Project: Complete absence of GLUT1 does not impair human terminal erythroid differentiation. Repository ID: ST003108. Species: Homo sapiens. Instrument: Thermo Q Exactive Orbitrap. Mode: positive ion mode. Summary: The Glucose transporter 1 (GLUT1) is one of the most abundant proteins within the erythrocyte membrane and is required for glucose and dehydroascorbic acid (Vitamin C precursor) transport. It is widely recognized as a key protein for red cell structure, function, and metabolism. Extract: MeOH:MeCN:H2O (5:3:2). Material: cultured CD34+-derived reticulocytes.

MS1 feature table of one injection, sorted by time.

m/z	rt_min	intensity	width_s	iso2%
819.6045	2.65	7.4e3	21	-
180.0766	2.65	7.2e3	8	-
526.4307	2.65	1.5e5	4	-
531.3861	2.65	6.3e4	4	-
71.0612	2.65	5.9e4	9	-
828.5500	2.65	2.0e4	20	-
239.1486	2.65	1.6e4	3	-
554.4618	2.65	1.5e4	3	-
821.6219	2.65	1.0e4	41	-
136.0505	2.65	9.0e3	15	-
190.1085	2.65	8.4e3	11	-
788.6684	2.65	8.1e3	10	-
117.1025	2.65	7.8e3	25	-
542.3212	2.65	7.3e3	2	-
394.3522	2.66	2.4e5	3	-
438.3784	2.66	2.3e5	3	-
482.4045	2.66	2.0e5	4	5
487.3599	2.66	1.4e5	4	-
610.1834	2.66	1.2e5	14	-
422.3834	2.66	1.1e5	3	-
377.3256	2.66	9.0e4	4	-
466.4097	2.66	5.7e4	4	-
510.4359	2.66	3.9e4	4	-
520.3391	2.66	3.0e4	4	-
421.3517	2.66	2.3e4	3	-
427.3889	2.66	1.8e4	4	-
690.5060	2.66	1.6e4	22	-
544.3391	2.66	1.5e4	5	-
131.5335	2.66	1.1e4	51	-
200.9722	2.66	8.9e3	29	-
840.5717	2.66	8.8e3	7	-
407.3456	2.66	7.5e3	8	-
123.0793	2.67	1.7e5	5	-
82.0533	2.67	1.4e5	3	-
425.2867	2.67	7.3e4	2	-
195.1226	2.67	5.3e4	3	-
575.4774	2.67	4.8e4	5	-
597.4592	2.67	1.9e4	4	-
132.1020	2.67	7.7e3	23	-
311.2552	2.68	1.2e5	4	-
378.3573	2.68	1.0e5	4	-
151.0964	2.68	8.7e4	3	-
334.3311	2.68	2.5e4	4	-
107.0707	2.68	2.3e4	3	-
614.1798	2.68	7.7e3	13	-
129.1024	2.68	6.6e3	10	-
223.0634	2.69	1.9e5	2	-
537.1489	2.69	1.3e5	2	29
355.0694	2.69	1.0e5	2	15
111.0206	2.69	9.8e4	41	-
350.3260	2.69	9.3e4	4	-
575.1047	2.69	8.5e4	2	37
519.1384	2.69	6.6e4	2	31
89.5074	2.69	4.5e4	36	-
281.0507	2.69	2.9e4	2	-
248.0586	2.69	2.8e4	2	-
445.1194	2.69	2.5e4	3	-
149.0449	2.69	2.4e4	2	-
190.0713	2.69	2.2e4	2	-
224.0625	2.69	2.1e4	3	-
99.5127	2.69	1.9e4	34	-
225.0603	2.69	1.8e4	3	-
191.0925	2.69	8.3e3	7	-
111.5220	2.69	8.3e3	14	-
333.2994	2.70	4.3e4	4	-
133.0635	2.70	1.1e4	14	-
289.2733	2.70	1.0e4	11	-
139.0501	2.70	1.0e4	56	-
130.0863	2.70	8.8e3	40	-
142.0611	2.70	8.4e3	10	-
223.9881	2.71	7.7e4	43	-
613.1816	2.71	2.1e4	14	-
369.2608	2.71	1.8e4	2	-
638.2145	2.71	1.3e4	13	-
336.2775	2.71	1.0e4	27	-
770.5598	2.72	4.9e4	28	-
178.9905	2.72	1.5e4	41	-
797.6221	2.72	8.9e3	40	-
691.5093	2.72	7.9e3	12	-
393.2976	2.72	6.6e3	8	-
340.3569	2.73	7.0e4	4	-
103.1316	2.73	6.2e3	7	-
612.1814	2.74	5.7e4	13	-
342.2777	2.74	9.8e3	12	-
241.2034	2.74	8.9e3	11	-
431.3514	2.74	8.8e3	4	-
100.5105	2.74	8.0e3	5	-
833.6481	2.74	6.8e3	6	-
353.2982	2.74	6.7e3	4	-
706.5379	2.74	5.4e3	4	-
182.9617	2.75	2.5e4	44	-
222.1123	2.75	1.2e4	48	-
429.3724	2.75	7.8e3	3	-
127.1231	2.75	6.2e3	4	-
385.3458	2.75	1.7e4	3	-
256.2633	2.77	1.8e5	2	-
165.9910	2.77	6.4e3	6	-
774.5984	2.78	1.4e4	48	-
224.1279	2.78	1.2e4	49	-
771.6069	2.78	1.0e4	37	-
882.4901	2.78	1.0e4	53	-
368.4247	2.78	9.4e3	11	-
117.1389	2.78	8.7e3	19	-
380.3361	2.78	7.3e3	4	-
790.6185	2.78	6.8e3	9	-
343.1312	2.78	6.7e3	5	-
806.5664	2.79	1.0e5	30	-
766.5724	2.79	4.4e4	22	-
763.5069	2.79	2.7e4	14	-
813.6210	2.79	2.5e4	37	-
393.3471	2.79	2.4e4	5	-
407.3527	2.79	2.3e4	3	-
433.3400	2.79	2.1e4	5	-
810.6523	2.79	1.3e4	42	-
783.0672	2.79	1.3e4	24	-
771.5669	2.79	1.3e4	40	-
784.4870	2.79	1.1e4	16	-
788.5539	2.79	1.0e4	20	-
224.9879	2.79	8.5e3	22	-
381.3307	2.79	7.9e3	5	-
757.6203	2.79	7.2e3	7	-
872.5364	2.79	7.2e3	14	-
742.5729	2.79	7.1e3	6	-
110.5221	2.80	1.9e4	41	-
744.5883	2.80	1.8e4	29	-
628.4987	2.80	1.6e4	6	-
706.5909	2.80	1.4e4	36	-
755.5746	2.80	1.2e4	30	-
774.6352	2.80	7.1e3	4	-
274.2739	2.80	5.9e3	4	-
824.6512	2.80	4.9e3	5	-
282.2789	2.81	3.3e4	2	-
584.4725	2.81	3.2e4	4	-
101.1078	2.81	2.4e4	8	-
589.4280	2.81	1.5e4	3	-
745.5553	2.81	9.1e3	16	-
790.5628	2.81	8.4e3	9	-
142.1339	2.81	8.3e3	3	-
137.1073	2.81	8.3e3	12	-
73.0768	2.81	7.8e3	5	-
840.5242	2.81	7.4e3	9	-
190.1085	2.81	7.2e3	9	-
456.4157	2.81	6.9e3	4	-
108.0812	2.81	6.5e3	9	-
326.2839	2.81	6.4e3	3	-
788.6676	2.81	6.1e3	5	-
837.6089	2.81	5.5e3	4	-
228.2320	2.82	3.3e4	3	-
538.5187	2.82	8.2e3	6	-
207.0174	2.82	7.4e3	28	-
799.5400	2.82	7.4e3	7	-
128.9508	2.82	7.2e3	4	-
353.2985	2.82	6.9e3	2	-
118.0654	2.82	6.6e3	4	-
131.9298	2.82	6.0e3	6	-
170.1538	2.83	6.9e3	6	-
746.6023	2.83	6.2e3	4	-
457.3493	2.84	1.3e5	5	-
788.5203	2.84	1.1e5	11	-
452.3939	2.84	8.5e4	5	-
496.4200	2.84	7.1e4	4	-
762.5036	2.84	6.8e4	14	-
540.4464	2.84	5.2e4	5	-
501.3755	2.84	4.9e4	4	-
199.1803	2.84	2.4e4	97	-
810.5009	2.84	2.3e4	11	-
545.4016	2.84	2.2e4	5	-
793.5912	2.84	1.2e4	31	-
289.1767	2.84	8.8e3	18	-
538.4826	2.84	8.7e3	7	-
142.1106	2.84	6.6e3	10	-
413.3231	2.85	1.2e5	5	-
89.5073	2.85	4.6e4	9	-
436.3990	2.85	4.5e4	5	-
391.3412	2.85	3.2e4	5	-
195.1226	2.85	2.3e4	5	-
480.4252	2.85	2.0e4	4	-
133.0634	2.85	7.3e3	3	-
408.3678	2.86	8.8e4	5	-
524.4513	2.86	1.1e4	4	-
111.5222	2.86	8.2e3	6	-
369.2970	2.87	1.5e5	5	-
520.3390	2.87	9.3e4	6	-
392.3728	2.87	5.1e4	5	-
364.3415	2.87	5.0e4	5	-
347.3151	2.87	2.1e4	5	-
858.5815	2.87	9.1e3	16	-
89.0716	2.87	8.2e3	6	-
202.1801	2.87	5.6e3	3	-
325.2708	2.88	5.3e4	5	-
542.3208	2.88	2.4e4	6	-
348.3467	2.88	1.4e4	4	-
107.0707	2.88	1.0e4	4	-
77.9995	2.88	6.4e3	6	-
205.0170	2.88	2.8e4	30	-
110.5221	2.88	2.3e4	6	-
579.4375	2.89	9.7e4	10	11
574.4821	2.89	1.4e4	7	-
622.4430	2.89	1.2e4	12	-
602.5133	2.89	1.0e4	8	-
407.7554	2.89	1.0e4	19	-
904.4745	2.89	8.0e3	22	-
127.1231	2.89	7.9e3	3	-
130.0975	2.89	7.7e3	20	-
411.7399	2.89	7.6e3	5	-
371.3579	2.90	6.4e3	6	-
357.3006	2.90	6.1e3	3	-
377.3132	2.91	1.8e5	3	-
355.3312	2.91	1.7e5	3	-
766.5368	2.91	1.6e5	17	-
400.3891	2.91	4.1e4	3	-
113.9640	2.91	3.6e4	59	-
270.2786	2.91	2.4e4	3	-
393.3469	2.91	2.1e4	2	-
415.3289	2.91	2.1e4	3	-
719.5398	2.91	9.6e3	17	-
418.7473	2.91	9.6e3	17	-
385.2917	2.91	8.2e3	13	-
407.3452	2.91	7.1e3	4	-
728.5552	2.91	5.8e3	5	-
98.5125	2.92	9.0e4	40	-
367.3354	2.92	2.3e4	4	-
799.5398	2.92	6.3e3	12	-
228.1956	2.94	2.8e4	2	-
408.3077	2.94	1.9e4	2	-
109.0227	2.94	1.7e4	31	-
226.1798	2.94	1.6e4	2	-
759.5717	2.94	2.8e5	52	-
383.3302	2.94	4.6e4	9	-
154.9901	2.94	4.3e4	38	-
163.9904	2.94	4.2e4	33	-
725.5288	2.94	3.0e4	17	-
769.5905	2.94	9.8e3	45	-
802.5684	2.94	7.7e3	13	-
99.0922	2.95	7.1e4	10	-
716.5213	2.95	4.0e4	17	-
72.0816	2.95	3.9e4	81	-
114.0917	2.95	2.0e4	100	-
142.0974	2.95	1.5e4	10	-
142.1338	2.95	1.3e4	29	-
73.0768	2.95	1.1e4	9	-
102.0748	2.95	9.4e3	48	-
200.9955	2.95	9.4e3	20	-
315.1671	2.95	9.0e3	24	-
619.3093	2.95	7.9e3	4	-
97.5149	2.95	7.5e3	10	-
242.2473	2.95	7.5e3	2	-
128.1071	2.95	6.5e3	6	-
517.3703	2.96	7.8e3	5	-
804.5499	2.97	2.4e5	42	-
326.2837	2.97	1.1e5	4	-
429.3181	2.97	1.5e4	12	-
473.3442	2.97	1.4e4	8	-
357.1465	2.97	1.2e4	11	-
817.5899	2.97	1.1e4	17	-
802.5333	2.97	9.3e3	4	-
393.2976	2.97	8.9e3	4	-
468.3888	2.97	8.6e3	17	-
821.5260	2.97	8.4e3	14	-
144.1018	2.97	7.8e3	38	-
149.0448	2.97	6.5e3	4	-
122.9642	2.98	1.2e4	24	-
130.0499	2.98	8.0e3	23	-
176.1433	2.98	6.8e3	6	-
372.1006	2.98	6.3e3	6	-
391.3289	2.99	7.5e4	3	-
133.0633	2.99	8.3e3	13	-
131.9298	2.99	7.4e3	9	-
110.0204	3.00	2.5e5	55	-
110.5221	3.00	2.1e4	14	-
414.4048	3.00	1.6e4	2	-
174.1277	3.00	1.1e4	87	-
724.5261	3.00	7.4e4	19	-
172.9562	3.00	1.9e4	29	-
717.5245	3.00	1.7e4	17	-
141.9585	3.00	1.5e4	28	-
138.9952	3.00	1.1e4	36	-
726.5319	3.00	7.4e3	15	-
132.0768	3.00	6.3e3	4	-
182.9850	3.01	3.0e4	36	-
328.3204	3.01	2.4e4	2	-
746.5085	3.01	2.2e4	26	-
139.1229	3.01	1.2e4	24	-
406.7473	3.01	8.6e3	17	-
220.1191	3.01	6.5e3	6	-
195.0875	3.01	6.2e3	4	-
123.0792	3.02	2.8e5	3	-
111.0920	3.02	2.3e5	12	5
163.0977	3.02	2.2e5	10	-
122.0715	3.02	2.1e5	28	-
126.1027	3.02	2.0e5	12	-
101.0714	3.02	1.8e5	93	-
112.0873	3.02	1.8e5	28	-
110.0716	3.02	1.3e5	35	-
124.0507	3.02	8.6e4	28	-
96.0562	3.02	7.8e4	27	-
74.0609	3.02	6.5e4	79	-
68.0504	3.02	6.5e4	35	-
155.1290	3.02	4.8e4	12	-
152.0818	3.02	4.5e4	34	-
167.1290	3.02	3.8e4	11	-
150.1025	3.02	3.8e4	28	-
134.0712	3.02	3.4e4	19	-
593.4167	3.02	3.3e4	3	-
108.0560	3.02	3.2e4	16	-
197.1031	3.02	3.1e4	13	-
152.1181	3.02	2.9e4	9	-
112.0635	3.02	2.6e4	29	-
202.1086	3.02	2.3e4	28	-
139.0737	3.02	2.0e4	8	-
177.0769	3.02	1.9e4	10	-
115.0869	3.02	1.6e4	14	-
97.0640	3.02	1.6e4	5	-
218.1034	3.02	1.5e4	8	-
181.1445	3.02	1.5e4	14	-
384.3340	3.02	1.4e4	9	-
93.0453	3.02	1.3e4	31	-
114.0665	3.02	1.3e4	46	-
150.0661	3.02	1.3e4	32	-
571.4350	3.02	1.2e4	3	-
166.1338	3.02	1.1e4	7	-
164.1182	3.02	1.0e4	27	-
137.0902	3.02	1.0e4	9	-
208.1555	3.02	9.7e3	10	-
196.1555	3.02	8.7e3	9	-
149.0946	3.02	8.4e3	13	-
174.9533	3.02	8.2e3	13	-
164.0818	3.02	7.7e3	8	-
127.0503	3.02	7.6e3	26	-
154.0610	3.02	6.2e3	6	-
118.0501	3.02	5.9e3	8	-
98.0718	3.03	1.3e5	11	-
95.0609	3.03	1.1e5	8	-
82.0488	3.03	5.8e4	27	-
96.0687	3.03	5.2e4	6	-
76.0401	3.03	3.1e4	12	-
84.0563	3.03	2.8e4	31	-
115.0505	3.03	2.7e4	32	-
86.0607	3.03	2.0e4	69	-
75.0561	3.03	1.9e4	14	-
127.0867	3.03	1.9e4	39	-
82.0658	3.03	1.5e4	19	-
479.2616	3.03	1.4e4	2	-
154.1337	3.03	1.3e4	9	-
406.3282	3.03	1.2e4	3	-
97.0402	3.03	1.1e4	51	-
90.0556	3.03	9.7e3	35	-
108.0686	3.03	7.7e3	5	-
109.0400	3.03	7.0e3	4	-
113.1076	3.04	6.6e4	76	-
89.5073	3.04	4.8e4	11	-
409.3306	3.04	4.0e4	2	-
431.3125	3.04	3.1e4	3	-
94.0531	3.04	1.8e4	36	-
90.0920	3.04	1.7e4	83	-
153.0770	3.04	1.4e4	83	-
82.0425	3.04	9.5e3	4	-
127.1231	3.04	8.8e3	9	-
352.2993	3.04	8.8e3	4	-
96.9223	3.04	7.7e3	9	-
159.9691	3.04	7.5e3	16	-
111.5222	3.04	6.6e3	5	-
191.1288	3.04	6.5e3	9	-
107.9672	3.05	8.0e3	10	-
135.0029	3.05	7.5e3	10	-
681.4820	3.06	1.7e4	8	-
249.1847	3.06	1.5e4	2	-
872.5365	3.06	8.0e3	7	-
385.3458	3.07	8.8e4	4	-
403.3565	3.07	2.3e4	3	-
708.5104	3.08	1.4e5	8	14
685.4345	3.08	1.3e5	10	13
663.4526	3.08	6.5e4	10	14
680.4793	3.08	3.7e4	10	-
848.5358	3.08	9.2e3	22	-
487.3599	3.08	9.1e3	49	-
701.4086	3.08	6.7e3	5	-
541.1201	3.09	1.1e5	6	30
564.1960	3.09	1.0e5	5	30
557.0941	3.09	8.8e4	6	36
748.5262	3.09	2.4e4	35	-
519.1387	3.09	1.4e4	6	-
322.0773	3.09	1.2e4	6	-
204.1235	3.09	1.1e4	72	-
468.3887	3.09	8.9e3	6	-
503.1068	3.09	8.2e3	4	-
137.0249	3.09	8.0e3	11	-
149.0449	3.09	8.0e3	7	-
299.0613	3.09	7.2e3	6	-
257.1676	3.09	7.1e3	6	-
496.4205	3.09	6.9e3	5	-
142.1106	3.09	5.4e3	5	-
281.0506	3.10	2.7e4	5	-
415.0358	3.10	8.2e3	4	-
229.1365	3.10	5.3e3	4	-
628.1939	3.12	2.7e5	3	41
633.1494	3.12	1.0e5	3	36
656.2252	3.12	1.0e5	3	41
371.1008	3.12	7.9e4	3	13
223.0635	3.12	7.9e4	3	-
